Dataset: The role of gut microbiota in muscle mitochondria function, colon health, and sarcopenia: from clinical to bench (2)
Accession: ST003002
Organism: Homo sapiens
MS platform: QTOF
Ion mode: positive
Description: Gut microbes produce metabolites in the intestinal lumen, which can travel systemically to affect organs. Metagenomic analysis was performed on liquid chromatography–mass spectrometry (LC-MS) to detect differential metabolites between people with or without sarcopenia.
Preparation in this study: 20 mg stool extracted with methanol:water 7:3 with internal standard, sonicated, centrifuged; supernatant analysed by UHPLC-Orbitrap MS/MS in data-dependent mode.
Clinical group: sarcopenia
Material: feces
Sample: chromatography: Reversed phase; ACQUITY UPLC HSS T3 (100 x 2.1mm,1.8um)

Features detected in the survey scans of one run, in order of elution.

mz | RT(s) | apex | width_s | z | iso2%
116.1 | 50 | 1.1e3 | 2 | - | -
141.1 | 50 | 1.1e3 | 3 | - | -
114.1 | 50 | 1.0e3 | 3 | - | -
253.1 | 50 | 9.4e2 | 2 | - | -
192.1 | 50 | 8.6e2 | 2 | - | -
403.1 | 50 | 8.1e2 | 4 | - | -
157.1 | 50 | 7.9e2 | 2 | - | -
84.1 | 50 | 7.3e2 | 4 | - | -
302.2 | 50 | 6.2e2 | 2 | - | -
149.1 | 50 | 6.1e2 | 3 | - | -
217.1 | 50 | 5.8e2 | 2 | - | -
85.0 | 50 | 5.0e2 | 3 | - | -
152.1 | 51 | 1.6e3 | 3 | - | -
180.1 | 51 | 1.5e3 | 3 | - | -
209.1 | 51 | 1.3e3 | 3 | - | -
173.2 | 51 | 1.3e3 | 2 | - | -
260.1 | 51 | 1.2e3 | 2 | - | -
227.1 | 51 | 1.2e3 | 3 | - | -
239.1 | 51 | 1.1e3 | 2 | - | -
174.1 | 51 | 9.9e2 | 2 | - | -
103.0 | 51 | 9.7e2 | 4 | - | -
347.2 | 51 | 9.5e2 | 2 | - | -
284.2 | 51 | 8.9e2 | 2 | - | -
283.2 | 51 | 5.8e2 | 2 | - | -
159.1 | 51 | 5.3e2 | 2 | - | -
220.1 | 51 | 4.7e2 | 4 | - | -
159.1 | 51 | 4.7e2 | 2 | - | -
423.1 | 51 | 4.6e2 | 2 | - | -
196.1 | 51 | 4.2e2 | 2 | - | -
231.1 | 51 | 3.8e2 | 3 | - | -
125.1 | 51 | 3.7e2 | 3 | - | -
329.2 | 51 | 3.7e2 | 2 | - | -
210.1 | 51 | 2.0e3 | 2 | - | -
224.1 | 51 | 1.5e3 | 1 | - | -
130.1 | 51 | 1.4e3 | 2 | - | -
195.1 | 51 | 1.1e3 | 3 | - | -
276.2 | 51 | 9.4e2 | 2 | - | -
215.1 | 51 | 8.4e2 | 2 | - | -
387.2 | 51 | 7.8e2 | 3 | - | -
225.1 | 51 | 5.6e2 | 4 | - | -
112.1 | 51 | 5.3e2 | 7 | - | -
157.1 | 51 | 3.6e2 | 2 | - | -
274.1 | 52 | 1.3e3 | 2 | - | -
351.1 | 52 | 9.7e2 | 2 | - | -
156.1 | 52 | 5.9e2 | 3 | - | -
277.0 | 52 | 5.3e2 | 10 | - | -
175.1 | 52 | 4.6e2 | 3 | - | -
112.1 | 53 | 1.7e3 | 4 | - | -
160.2 | 53 | 7.8e2 | 2 | - | -
303.0 | 53 | 2.3e3 | 3 | - | -
91.0 | 53 | 2.2e3 | 6 | - | -
129.5 | 53 | 1.7e3 | 6 | - | -
83.0 | 53 | 1.5e3 | 6 | - | -
75.0 | 53 | 1.2e3 | 6 | - | -
401.0 | 53 | 1.2e3 | 3 | 1 | -
74.5 | 53 | 8.7e2 | 6 | - | -
304.0 | 53 | 8.5e2 | 3 | - | -
279.0 | 53 | 5.7e2 | 4 | - | -
117.0 | 53 | 5.1e2 | 7 | - | -
90.5 | 54 | 1.7e3 | 5 | - | -
117.0 | 54 | 1.4e3 | 4 | - | -
335.0 | 54 | 1.3e3 | 2 | - | -
82.0 | 54 | 1.0e3 | 6 | - | -
83.5 | 54 | 1.0e3 | 6 | - | -
333.0 | 54 | 9.2e2 | 7 | - | -
413.0 | 54 | 9.1e2 | 3 | - | -
305.1 | 54 | 8.4e2 | 5 | - | -
200.1 | 54 | 7.9e2 | 5 | - | -
275.0 | 54 | 7.6e2 | 4 | - | -
417.0 | 54 | 6.7e2 | 2 | - | -
323.0 | 54 | 6.3e2 | 2 | - | -
60.1 | 54 | 6.2e2 | 2 | - | -
74.0 | 54 | 5.6e2 | 6 | - | -
263.0 | 54 | 3.7e2 | 4 | - | -
259.0 | 54 | 2.0e3 | 5 | - | -
171.1 | 54 | 1.5e3 | 4 | - | -
69.1 | 54 | 1.3e3 | 3 | - | -
243.0 | 54 | 1.3e3 | 5 | - | -
122.5 | 54 | 1.0e3 | 5 | - | -
130.5 | 55 | 4.4e2 | 5 | - | -
197.0 | 55 | 3.2e2 | 9 | - | -
287.2 | 55 | 2.3e3 | 3 | 1 | -
130.0 | 55 | 1.9e3 | 7 | - | -
335.0 | 56 | 6.1e2 | 3 | - | -
228.2 | 56 | 4.1e2 | 4 | - | -
185.2 | 56 | 3.1e2 | 2 | - | -
84.1 | 56 | 1.7e3 | 6 | - | -
213.1 | 56 | 1.7e3 | 4 | - | -
102.1 | 56 | 1.6e3 | 2 | - | -
73.1 | 56 | 1.1e3 | 1 | - | -
152.1 | 56 | 9.6e2 | 4 | - | -
169.1 | 56 | 8.6e2 | 3 | - | -
137.5 | 56 | 4.1e2 | 10 | - | -
317.2 | 56 | 3.0e2 | 2 | - | -
244.0 | 56 | 2.7e2 | 4 | - | -
258.0 | 57 | 1.9e3 | 6 | - | -
123.1 | 57 | 1.9e3 | 4 | - | -
132.1 | 57 | 1.3e3 | 3 | - | -
243.1 | 57 | 7.4e2 | 3 | - | -
51.5 | 57 | 7.2e2 | 10 | - | -
